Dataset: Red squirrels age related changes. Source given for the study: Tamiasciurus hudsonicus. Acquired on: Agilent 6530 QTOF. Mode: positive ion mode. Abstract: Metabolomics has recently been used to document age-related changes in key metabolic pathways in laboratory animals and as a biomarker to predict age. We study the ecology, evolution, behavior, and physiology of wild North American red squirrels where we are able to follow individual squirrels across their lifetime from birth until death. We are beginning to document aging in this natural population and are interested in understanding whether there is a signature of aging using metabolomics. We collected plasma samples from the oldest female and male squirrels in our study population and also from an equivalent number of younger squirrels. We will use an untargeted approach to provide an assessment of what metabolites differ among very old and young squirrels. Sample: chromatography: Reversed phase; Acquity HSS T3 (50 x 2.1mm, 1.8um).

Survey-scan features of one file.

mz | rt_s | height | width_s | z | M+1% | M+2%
327.478 | 623 | 3.9e3 | 5 | 3 | 58 | -
207.160 | 624 | 5.6e3 | 5 | - | - | -
482.728 | 624 | 5.0e3 | 5 | 2 | 47 | -
486.598 | 624 | 3.1e3 | 6 | 3 | 102 | -
521.260 | 625 | 3.3e3 | 5 | 2 | 38 | -
606.826 | 631 | 1.1e4 | 5 | - | - | -
606.575 | 631 | 7.6e3 | 5 | 2 | 104 | -
555.805 | 631 | 5.7e3 | 5 | 2 | 58 | -
607.326 | 631 | 3.9e3 | 5 | - | - | -
229.141 | 632 | 1.7e4 | 5 | 1 | 13 | -
207.159 | 632 | 4.1e3 | 6 | - | - | -
184.994 | 632 | 3.2e3 | 17 | - | - | -
652.829 | 632 | 4.8e3 | 4 | 2 | 50 | -
629.568 | 632 | 4.4e3 | 6 | 2 | 58 | -
652.579 | 632 | 3.1e3 | 5 | 2 | 115 | -
607.812 | 633 | 6.1e3 | 5 | 2 | 44 | -
522.464 | 633 | 4.3e3 | 5 | - | - | -
522.664 | 633 | 3.7e3 | 5 | - | - | -
503.857 | 633 | 3.7e3 | 6 | - | - | -
629.319 | 633 | 3.4e3 | 5 | 2 | 112 | -
504.056 | 633 | 3.1e3 | 6 | - | - | -
607.566 | 633 | 4.9e3 | 7 | 2 | 82 | -
285.132 | 634 | 4.2e3 | 5 | - | - | -
486.449 | 634 | 4.0e3 | 5 | - | - | -
130.065 | 636 | 6.9e3 | 6 | - | - | -
172.076 | 636 | 3.7e3 | 6 | - | - | -
212.069 | 636 | 6.3e3 | 5 | - | - | -
189.079 | 636 | 3.6e3 | 7 | - | - | -
404.555 | 642 | 1.1e4 | 6 | 3 | 72 | -
606.329 | 642 | 4.9e3 | 5 | 2 | 71 | -
404.557 | 642 | 1.2e4 | 6 | 3 | 71 | -
467.253 | 644 | 8.0e3 | 4 | 2 | 62 | -
197.117 | 646 | 3.4e3 | 6 | - | - | -
569.316 | 648 | 5.4e3 | 4 | 1 | 22 | -
211.098 | 648 | 5.5e3 | 5 | 1 | 15 | -
149.059 | 649 | 7.0e3 | 5 | 1 | 10 | -
787.826 | 649 | 7.0e3 | 4 | 2 | 87 | -
776.836 | 649 | 2.2e4 | 4 | 2 | 80 | -
285.097 | 649 | 3.8e3 | 5 | 1 | 17 | -
530.874 | 649 | 3.3e3 | 5 | 3 | 77 | -
285.094 | 650 | 3.1e3 | 6 | 1 | 20 | -
171.149 | 650 | 3.6e3 | 5 | - | - | -
546.024 | 652 | 4.3e3 | 5 | 2 | 42 | -
545.776 | 652 | 3.8e3 | 6 | 2 | 82 | -
310.202 | 653 | 9.1e3 | 5 | 1 | 20 | -
247.095 | 653 | 4.7e3 | 5 | - | - | -
614.975 | 654 | 4.5e3 | 5 | 3 | 101 | -
184.992 | 654 | 3.3e3 | 15 | - | - | -
312.217 | 656 | 6.3e3 | 5 | 1 | 16 | -
906.408 | 657 | 8.4e3 | 4 | 1 | 48 | 24
907.405 | 657 | 4.0e3 | 4 | 1 | 49 | 20
472.680 | 657 | 3.2e3 | 4 | 2 | 49 | -
211.095 | 657 | 2.2e4 | 5 | 1 | 12 | 4
171.102 | 657 | 8.5e3 | 5 | 1 | 12 | -
432.899 | 657 | 3.6e3 | 5 | 3 | 84 | -
185.117 | 657 | 3.3e3 | 7 | 1 | 14 | -
464.697 | 658 | 5.9e3 | 5 | 2 | 47 | -
634.354 | 665 | 4.5e3 | 4 | 2 | 64 | -
218.139 | 668 | 3.6e3 | 7 | - | - | -
201.112 | 669 | 8.3e3 | 7 | 1 | 15 | -
224.108 | 669 | 3.1e3 | 7 | - | - | -
264.681 | 669 | 4.1e3 | 5 | - | - | -
601.267 | 670 | 6.1e3 | 6 | - | - | -
637.310 | 671 | 1.5e4 | 5 | 2 | 55 | -
637.060 | 672 | 1.3e4 | 4 | 2 | 106 | -
296.122 | 672 | 4.1e3 | 6 | 1 | 25 | -
861.176 | 672 | 4.0e3 | 6 | - | - | -
860.679 | 673 | 5.4e3 | 5 | 3 | 94 | -
860.513 | 673 | 3.4e3 | 5 | 3 | 151 | -
721.396 | 673 | 6.4e3 | 6 | 2 | 83 | -
319.130 | 674 | 3.1e3 | 4 | 1 | 16 | -
237.111 | 675 | 3.8e3 | 7 | - | - | -
227.126 | 676 | 7.9e3 | 8 | - | - | -
155.106 | 676 | 3.5e3 | 7 | 1 | 14 | -
817.738 | 677 | 1.2e4 | 5 | 3 | 144 | -
619.301 | 677 | 3.4e3 | 5 | 2 | 58 | -
195.098 | 677 | 5.3e3 | 8 | - | - | -
346.121 | 678 | 3.2e3 | 6 | 1 | 31 | -
217.048 | 679 | 2.4e4 | 5 | 1 | 10 | 2
163.039 | 679 | 1.0e4 | 5 | 1 | 13 | -
310.202 | 680 | 4.0e3 | 7 | 1 | 22 | -
351.933 | 681 | 5.3e3 | 4 | 2 | 26 | -
352.183 | 681 | 3.3e3 | 5 | - | - | -
408.239 | 681 | 6.9e3 | 5 | 3 | 72 | -
468.906 | 681 | 3.4e3 | 5 | 3 | 94 | -
426.018 | 683 | 3.1e3 | 6 | - | - | -
425.818 | 684 | 5.4e3 | 6 | - | - | -
708.358 | 684 | 9.1e3 | 6 | 3 | 105 | -
425.618 | 684 | 6.8e3 | 6 | - | - | -
425.418 | 685 | 6.4e3 | 6 | - | - | -
522.017 | 689 | 2.0e4 | 5 | 2 | 32 | -
521.766 | 689 | 1.8e4 | 5 | 2 | 76 | -
695.354 | 689 | 8.9e3 | 5 | 3 | 110 | -
229.141 | 690 | 4.8e3 | 4 | - | - | -
546.779 | 694 | 5.0e3 | 5 | 2 | 85 | -
547.028 | 695 | 5.4e3 | 6 | 2 | 34 | -
384.174 | 695 | 3.2e3 | 6 | 1 | 24 | -
310.202 | 701 | 2.0e4 | 5 | 1 | 20 | 5
333.145 | 704 | 1.7e4 | 5 | 1 | 20 | -
211.096 | 704 | 4.7e3 | 5 | 1 | 12 | -
